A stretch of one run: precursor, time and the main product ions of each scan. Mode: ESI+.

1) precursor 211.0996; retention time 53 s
- VS (over 70%): 149.058
- M (10 to 30%): 105.028
- W (up to 10%): 123.039; 138.048; 143.979; 144.959; 149.977; 150.045; 150.064; 163.027; 187.006; 193.013; 193.047; 196.018; 199.063

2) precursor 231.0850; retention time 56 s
- VS (over 70%): 231.081
- M (10 to 30%): 84.955; 129.045; 149.020; 158.955; 169.082; 188.115; 195.064; 197.011; 203.001; 209.073; 225.057

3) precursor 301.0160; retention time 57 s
- VS (over 70%): 221.060
- M (10 to 30%): 222.064; 223.054
- W (up to 10%): 139.063; 167.037; 170.074; 186.088; 204.032

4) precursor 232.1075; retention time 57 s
- VS (over 70%): 232.107
- S (30 to 70%): 92.985; 188.116; 221.028
- M (10 to 30%): 95.057; 151.005; 180.978; 189.120; 205.034; 209.053; 210.932; 216.049

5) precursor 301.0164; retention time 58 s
- VS (over 70%): 221.059
- M (10 to 30%): 186.088; 223.056
- W (up to 10%): 157.084; 222.063; 301.017

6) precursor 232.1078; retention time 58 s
- VS (over 70%): 188.115
- S (30 to 70%): 105.029; 141.956; 149.066; 158.025; 169.040; 179.103; 190.026; 191.048; 203.027; 214.987; 215.090; 218.072; 232.112
- M (10 to 30%): 101.024; 185.087; 221.061; 227.941

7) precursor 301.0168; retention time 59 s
- VS (over 70%): 221.058
- M (10 to 30%): 186.088; 223.054; 301.015
- W (up to 10%): 185.082; 187.094; 221.020; 222.063

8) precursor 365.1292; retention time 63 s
- VS (over 70%): 233.083
- M (10 to 30%): 115.072; 169.103; 183.133; 184.986; 191.019; 205.004; 207.010; 235.034; 244.122; 283.022; 287.090; 290.876; 317.035; 319.082; 321.051; 341.185

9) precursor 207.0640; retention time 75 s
- VS (over 70%): 207.062
- W (up to 10%): 98.975; 141.023; 149.125; 168.965; 172.090; 201.964; 204.052; 204.849

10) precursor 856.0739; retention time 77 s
- VS (over 70%): 235.056
- S (30 to 70%): 233.081; 644.008
- M (10 to 30%): 236.060
- W (up to 10%): 175.114; 232.051; 234.078; 237.067; 321.055; 387.077; 408.857; 436.517; 540.007; 610.918; 644.122; 645.022; 645.991; 732.390

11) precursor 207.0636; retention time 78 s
- VS (over 70%): 207.063
- W (up to 10%): 85.059; 100.042; 146.972; 147.061; 165.970; 174.085; 180.940; 187.032; 189.076; 205.092

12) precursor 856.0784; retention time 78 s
- VS (over 70%): 235.057
- S (30 to 70%): 233.079; 644.011
- M (10 to 30%): 236.056
- W (up to 10%): 228.960; 234.083; 380.850; 433.120; 436.763; 470.951; 479.841; 533.025; 551.416; 553.996; 596.391; 600.024; 633.717; 666.400

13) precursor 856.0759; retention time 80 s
- VS (over 70%): 233.077; 235.058
- S (30 to 70%): 644.009
- M (10 to 30%): 234.086; 645.012
- W (up to 10%): 236.062; 237.076; 393.949; 463.539; 504.458; 523.975; 566.799; 644.080; 646.018; 659.416; 691.012; 714.341; 846.943

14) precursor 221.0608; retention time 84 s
- VS (over 70%): 221.061
- M (10 to 30%): 186.089; 204.063
- W (up to 10%): 84.073; 141.002; 143.027; 160.986; 164.928; 165.089; 185.076; 187.022; 187.093; 197.998

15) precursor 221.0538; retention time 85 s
- VS (over 70%): 105.029; 155.051; 204.068
- S (30 to 70%): 89.054; 120.055; 159.952; 183.063; 185.081; 186.035; 186.089; 196.923; 197.012; 208.029

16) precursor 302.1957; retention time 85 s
- VS (over 70%): 302.198
- M (10 to 30%): 102.089; 115.035; 123.113; 184.161; 221.975; 283.032
- W (up to 10%): 137.023; 151.033; 163.049; 167.954; 182.001; 191.070; 197.015; 211.000; 230.072; 263.082; 274.068

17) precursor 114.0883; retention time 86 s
- VS (over 70%): 114.088
- M (10 to 30%): 90.942
- W (up to 10%): 96.077; 97.024; 108.955

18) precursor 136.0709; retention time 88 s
- VS (over 70%): 136.069
- W (up to 10%): 76.921; 93.070; 125.003; 133.049

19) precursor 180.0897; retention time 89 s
- VS (over 70%): 171.084
- S (30 to 70%): 180.090
- M (10 to 30%): 143.105
- W (up to 10%): 105.028; 116.990; 139.961; 141.018; 151.065; 162.082; 168.052; 168.094; 172.086

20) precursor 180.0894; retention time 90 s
- VS (over 70%): 171.085
- S (30 to 70%): 180.090
- M (10 to 30%): 143.108; 144.062
- W (up to 10%): 125.093; 162.081; 168.051; 168.091; 170.951; 172.086

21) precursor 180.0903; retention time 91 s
- VS (over 70%): 171.084
- S (30 to 70%): 180.089
- W (up to 10%): 125.092; 143.105; 162.079

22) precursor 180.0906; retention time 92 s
- VS (over 70%): 171.084
- S (30 to 70%): 180.089
- W (up to 10%): 118.040; 143.106; 162.077

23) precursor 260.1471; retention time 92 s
- VS (over 70%): 180.090
- S (30 to 70%): 143.107; 171.084
- M (10 to 30%): 86.093; 153.072; 181.092; 198.115; 199.063; 217.076; 225.116
- W (up to 10%): 90.944; 145.071; 149.024; 162.084; 180.061; 217.050; 243.026; 250.098

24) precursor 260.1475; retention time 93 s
- VS (over 70%): 180.089
- S (30 to 70%): 143.105
- M (10 to 30%): 171.082; 199.062
- W (up to 10%): 82.013; 132.100; 144.058; 162.090; 165.992; 170.971; 173.936; 189.091; 215.030; 217.039; 217.074; 235.077; 243.030; 244.034

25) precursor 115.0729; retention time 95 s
- VS (over 70%): 97.060
- S (30 to 70%): 74.934
- M (10 to 30%): 79.049; 100.005; 100.939; 102.943; 108.949; 115.069

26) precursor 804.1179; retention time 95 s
- VS (over 70%): 183.096
- M (10 to 30%): 184.104; 644.011
- W (up to 10%): 531.912

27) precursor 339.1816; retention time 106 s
- VS (over 70%): 337.104
- S (30 to 70%): 181.083
- W (up to 10%): 182.087

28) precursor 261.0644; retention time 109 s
- VS (over 70%): 105.030; 111.112; 139.072; 160.206; 163.057; 215.058
- S (30 to 70%): 210.246; 236.997; 258.766

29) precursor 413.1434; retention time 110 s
- VS (over 70%): 413.147
- M (10 to 30%): 149.063; 225.130; 239.002; 350.843
- W (up to 10%): 141.089; 211.203; 225.106; 229.103; 250.081; 306.247; 313.033; 335.069; 337.100; 375.113; 382.099; 387.076; 411.173

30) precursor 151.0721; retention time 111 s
- VS (over 70%): 151.073
- M (10 to 30%): 95.073; 128.026
- W (up to 10%): 106.034; 107.081; 117.025; 132.015; 139.049; 142.941; 144.040

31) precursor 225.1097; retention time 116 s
- VS (over 70%): 225.111
- M (10 to 30%): 139.070
- W (up to 10%): 126.949; 134.026; 163.036; 167.066; 170.956; 180.045; 181.983; 182.959; 196.984; 201.049; 205.062; 207.064; 207.231; 213.045; 219.017; 221.900

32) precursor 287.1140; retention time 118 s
- VS (over 70%): 287.114
- M (10 to 30%): 242.064
- W (up to 10%): 81.066; 108.075; 129.048; 149.030; 151.018; 163.080; 174.983; 183.056; 189.094; 209.937; 212.040; 223.913; 225.029; 232.980; 251.162; 268.072

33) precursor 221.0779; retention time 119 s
- VS (over 70%): 221.077
- M (10 to 30%): 105.019; 167.106; 189.050
- W (up to 10%): 126.038; 184.092; 191.083; 193.088; 197.982; 208.066

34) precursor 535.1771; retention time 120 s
- VS (over 70%): 535.185
- S (30 to 70%): 337.110
- M (10 to 30%): 366.142
- W (up to 10%): 169.054; 225.113; 262.111; 295.120; 309.065; 314.093; 327.078; 338.102; 355.081; 377.994; 417.093; 419.682; 434.532; 495.606; 503.856

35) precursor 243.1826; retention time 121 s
- VS (over 70%): 193.139; 243.185
- S (30 to 70%): 202.106
- M (10 to 30%): 85.061; 102.088; 173.122; 215.155
- W (up to 10%): 85.086; 123.115; 149.059; 149.101; 181.129; 182.050; 188.135; 194.141; 195.053; 197.093; 231.087

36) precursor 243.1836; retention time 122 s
- VS (over 70%): 243.184
- S (30 to 70%): 193.137
- W (up to 10%): 81.069; 95.045; 102.053; 102.086; 123.118; 124.118; 131.128; 137.065; 145.049; 165.117; 173.122; 184.165; 202.099; 207.150; 215.151; 232.937

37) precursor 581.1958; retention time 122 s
- VS (over 70%): 303.089
- S (30 to 70%): 337.106
- M (10 to 30%): 187.061; 266.105; 267.112; 269.136; 421.060; 435.122; 435.163; 558.895
- W (up to 10%): 151.045; 310.076; 365.139; 366.150; 385.944; 422.977; 440.057; 479.044

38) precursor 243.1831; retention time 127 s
- VS (over 70%): 243.183
- M (10 to 30%): 102.087; 123.114
- W (up to 10%): 103.092; 128.101; 140.906; 141.054; 141.971; 149.089; 167.022; 169.052; 177.006; 180.113; 184.171; 185.982; 215.021; 215.050; 239.053

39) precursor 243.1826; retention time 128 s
- VS (over 70%): 243.183
- M (10 to 30%): 102.089
- W (up to 10%): 85.048; 123.131; 128.109; 130.091; 162.030; 168.059; 174.983; 178.087; 179.998; 183.099; 202.108; 207.137; 218.094; 225.107; 225.169; 229.968

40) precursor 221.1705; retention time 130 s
- VS (over 70%): 221.171
- M (10 to 30%): 95.082; 99.038; 102.086; 123.112; 125.094; 151.039; 178.971; 184.171; 184.976; 201.047; 219.050

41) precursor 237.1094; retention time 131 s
- VS (over 70%): 237.112
- M (10 to 30%): 105.027; 151.037; 175.074; 213.923; 221.118; 227.081
- W (up to 10%): 153.040; 163.063; 163.112; 171.066; 176.031; 195.979; 201.073; 202.080; 204.040; 214.101; 234.084

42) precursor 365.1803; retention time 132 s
- VS (over 70%): 365.178
- M (10 to 30%): 347.165
- W (up to 10%): 157.084; 158.999; 171.042; 181.042; 194.094; 205.046; 233.070; 251.042; 253.088; 256.116; 265.117; 284.175; 319.164; 324.196; 340.019; 348.163

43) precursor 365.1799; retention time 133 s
- VS (over 70%): 365.178
- S (30 to 70%): 347.170
- W (up to 10%): 102.012; 145.046; 168.081; 185.078; 186.080; 191.062; 193.979; 199.074; 217.132; 219.016; 221.079; 228.102; 237.028; 243.100; 265.093; 324.015

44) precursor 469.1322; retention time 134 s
- VS (over 70%): 469.132
- M (10 to 30%): 167.072; 213.115; 241.143; 467.143
- W (up to 10%): 168.132; 223.095; 232.971; 235.049; 283.154; 284.152; 297.090; 298.119; 311.139; 325.106; 385.266; 386.281; 407.123

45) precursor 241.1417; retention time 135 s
- VS (over 70%): 241.143
- M (10 to 30%): 207.142
- W (up to 10%): 81.026; 99.041; 106.026; 113.058; 137.097; 149.056; 156.087; 157.102; 163.022; 163.073; 200.130; 214.984; 223.131; 230.082; 234.987; 239.136

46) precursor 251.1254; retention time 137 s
- VS (over 70%): 251.126
- W (up to 10%): 83.045; 105.064; 123.112; 149.055; 151.034; 175.016; 175.071; 193.083; 200.057; 200.147; 204.072; 207.008; 219.009; 224.097; 229.043; 229.072; 238.076

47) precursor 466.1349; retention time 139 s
- VS (over 70%): 251.127
- S (30 to 70%): 181.049
- M (10 to 30%): 106.025; 124.036; 268.084; 448.130; 463.153; 466.132
- W (up to 10%): 168.052; 197.064; 198.060; 224.108; 252.120; 253.102; 294.108; 384.092; 415.110; 420.181

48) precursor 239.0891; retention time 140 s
- VS (over 70%): 163.074; 239.091
- S (30 to 70%): 95.046; 99.038; 105.030; 125.064; 167.071; 191.144; 195.094; 223.130
- M (10 to 30%): 99.075; 153.096; 155.069; 172.003; 175.148; 203.101; 220.072; 222.085

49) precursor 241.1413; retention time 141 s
- VS (over 70%): 241.141
- M (10 to 30%): 126.052
- W (up to 10%): 81.068; 105.033; 125.053; 135.088; 149.060; 150.060; 152.059; 153.088; 160.988; 176.983; 180.078; 205.130; 217.081; 223.108; 223.134; 238.019

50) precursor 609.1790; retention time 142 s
- VS (over 70%): 609.180
- S (30 to 70%): 606.221
- M (10 to 30%): 607.225
- W (up to 10%): 267.087; 267.120; 269.133; 283.149; 297.132; 309.170; 311.151; 320.104; 337.107; 365.083; 365.145; 409.179; 424.655; 425.168; 481.101

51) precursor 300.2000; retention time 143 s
- VS (over 70%): 300.199
- S (30 to 70%): 143.091; 193.138; 200.143; 202.106; 250.152
- M (10 to 30%): 123.113; 145.047; 151.038; 156.108; 159.064; 171.079; 181.045; 206.149; 211.044; 245.151; 251.152; 252.067

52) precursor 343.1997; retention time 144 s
- VS (over 70%): 181.048; 343.199
- S (30 to 70%): 163.075; 202.106; 243.147
- M (10 to 30%): 123.113; 145.040; 199.057; 228.120; 325.094; 341.163
- W (up to 10%): 109.022; 127.036; 140.042; 182.054; 284.184; 326.105; 341.197

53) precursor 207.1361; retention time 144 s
- VS (over 70%): 123.077; 149.095; 207.134
- S (30 to 70%): 150.106; 151.074; 156.190; 161.144
- M (10 to 30%): 105.021; 107.085; 113.096; 122.946; 139.038; 147.080; 148.120; 149.058; 151.110; 181.949; 205.092

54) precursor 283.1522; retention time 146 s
- VS (over 70%): 283.152
- M (10 to 30%): 265.136; 281.137
- W (up to 10%): 97.022; 111.044; 123.027; 169.094; 179.106; 215.027; 225.111; 239.068; 247.133; 253.082; 264.170; 264.736; 266.145; 267.128; 271.086

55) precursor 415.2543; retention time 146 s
- VS (over 70%): 133.084
- S (30 to 70%): 89.055; 415.258
- M (10 to 30%): 177.108; 413.218
- W (up to 10%): 149.058; 178.118; 221.130; 239.146; 283.174; 327.203; 371.229

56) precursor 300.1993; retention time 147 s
- VS (over 70%): 193.138
- S (30 to 70%): 300.200
- M (10 to 30%): 102.086; 202.107; 216.123; 234.181
- W (up to 10%): 123.115; 145.047; 194.147; 195.105; 206.145; 250.156

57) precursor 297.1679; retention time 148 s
- VS (over 70%): 297.168
- M (10 to 30%): 193.137; 281.180
- W (up to 10%): 107.043; 120.067; 133.041; 147.984; 165.025; 168.075; 216.126; 230.063; 233.078; 254.084; 263.164; 266.076; 279.128; 290.111; 295.155

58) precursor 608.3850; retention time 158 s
- VS (over 70%): 608.390
- S (30 to 70%): 177.109; 307.147; 323.151; 337.105; 365.138; 591.358
- M (10 to 30%): 89.057; 133.082; 265.140; 291.122; 292.120; 295.150; 325.162; 325.199; 351.178; 353.195; 592.364

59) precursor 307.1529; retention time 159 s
- VS (over 70%): 307.151
- M (10 to 30%): 305.133
- W (up to 10%): 103.028; 125.097; 167.073; 181.078; 183.096; 189.104; 195.112; 213.080; 216.127; 242.071; 249.109; 263.127; 272.136; 284.120; 287.088; 305.171

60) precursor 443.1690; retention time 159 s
- VS (over 70%): 443.171
- S (30 to 70%): 233.081
- M (10 to 30%): 207.051; 231.057; 267.113; 283.152; 291.097; 441.117; 441.205
- W (up to 10%): 101.058; 186.039; 190.089; 210.075; 218.118; 259.131; 272.142; 290.143; 441.156

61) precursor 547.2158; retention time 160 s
- VS (over 70%): 547.214
- M (10 to 30%): 337.104
- W (up to 10%): 167.065; 233.078; 265.141; 285.126; 290.085; 291.085; 291.123; 297.164; 305.151; 307.153; 309.161; 324.153; 338.110; 371.167; 424.162; 545.193

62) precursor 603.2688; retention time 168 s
- VS (over 70%): 415.165
- M (10 to 30%): 245.069; 263.080; 416.167
- W (up to 10%): 227.060; 417.166

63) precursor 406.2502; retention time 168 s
- VS (over 70%): 89.055; 133.084; 177.112
- S (30 to 70%): 124.078; 155.097; 221.137
- M (10 to 30%): 80.047; 131.067; 146.092; 151.033; 175.099; 199.126; 209.155; 233.073; 237.106; 258.087; 263.090; 404.209

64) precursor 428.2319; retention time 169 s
- VS (over 70%): 428.231
- W (up to 10%): 133.079; 145.046; 151.114; 161.096; 177.108; 225.021; 233.079; 241.099; 254.136; 293.216; 353.140; 395.211; 395.727; 425.262; 425.721; 426.149; 426.247

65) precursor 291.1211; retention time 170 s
- VS (over 70%): 291.122
- M (10 to 30%): 190.131
- W (up to 10%): 113.026; 146.099; 150.195; 161.048; 161.096; 178.052; 197.109; 203.075; 209.112; 253.070; 253.155; 263.124; 273.187; 274.099; 282.037; 283.040

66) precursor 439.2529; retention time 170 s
- VS (over 70%): 89.056; 133.083; 166.088
- S (30 to 70%): 144.073; 177.109; 188.103; 210.116; 437.217; 437.250
- M (10 to 30%): 107.065; 221.127; 305.127; 382.223
- W (up to 10%): 177.087; 226.084; 266.149; 275.132; 428.768

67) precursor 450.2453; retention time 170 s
- VS (over 70%): 450.244
- W (up to 10%): 89.054; 133.081; 166.091; 177.112; 181.053; 188.100; 199.028; 210.116; 263.130; 275.086; 292.126; 417.248; 429.021; 439.252; 447.227; 447.737; 448.243

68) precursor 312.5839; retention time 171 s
- VS (over 70%): 149.058
- S (30 to 70%): 181.050; 237.090; 279.139
- M (10 to 30%): 113.056; 125.059; 199.072; 211.074; 223.072; 231.075; 249.095; 275.195; 295.137; 297.151; 301.077
- W (up to 10%): 141.086; 155.106; 208.127

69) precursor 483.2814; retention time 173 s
- VS (over 70%): 89.055; 133.083; 166.089; 177.111; 481.255
- S (30 to 70%): 144.076; 188.100; 221.139
- M (10 to 30%): 124.077; 155.096; 185.095; 210.119; 232.129; 254.149; 277.144; 283.152; 463.261; 480.252

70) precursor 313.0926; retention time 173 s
- VS (over 70%): 149.058
- M (10 to 30%): 127.108; 151.113; 199.078; 223.089; 275.201; 295.081; 296.184; 311.183
- W (up to 10%): 99.077; 140.002; 141.094; 177.071; 179.080; 233.023; 235.063; 279.139; 297.148

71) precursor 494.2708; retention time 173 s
- VS (over 70%): 494.272
- M (10 to 30%): 151.037; 185.079
- W (up to 10%): 89.055; 133.086; 166.087; 169.051; 188.102; 210.115; 283.162; 295.084; 313.097; 314.098; 483.282; 491.262; 491.762; 492.256; 492.299

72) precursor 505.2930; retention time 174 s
- VS (over 70%): 89.055; 133.084; 166.089; 177.114; 188.101; 210.114
- S (30 to 70%): 232.130; 233.079
- M (10 to 30%): 90.061; 131.070; 134.087; 144.073; 175.098; 221.143; 254.139; 283.177; 285.066; 505.291

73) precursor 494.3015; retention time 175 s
- VS (over 70%): 89.056; 133.084; 177.111
- S (30 to 70%): 155.100; 233.077; 281.134; 283.152
- M (10 to 30%): 102.065; 124.079; 131.068; 221.140; 265.165; 267.050; 285.066; 303.031; 393.190; 459.141; 491.241

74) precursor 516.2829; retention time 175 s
- VS (over 70%): 516.284
- M (10 to 30%): 191.143; 209.154; 233.079; 307.151
- W (up to 10%): 89.057; 133.085; 166.086; 193.158; 210.157; 211.168; 232.135; 305.133; 309.169; 311.140; 417.108; 513.273; 513.769

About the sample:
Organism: Homo sapiens
Instrument: maXis
Run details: material: skin; clinical group: healthy
Dataset: DrugMetabolism
Accession: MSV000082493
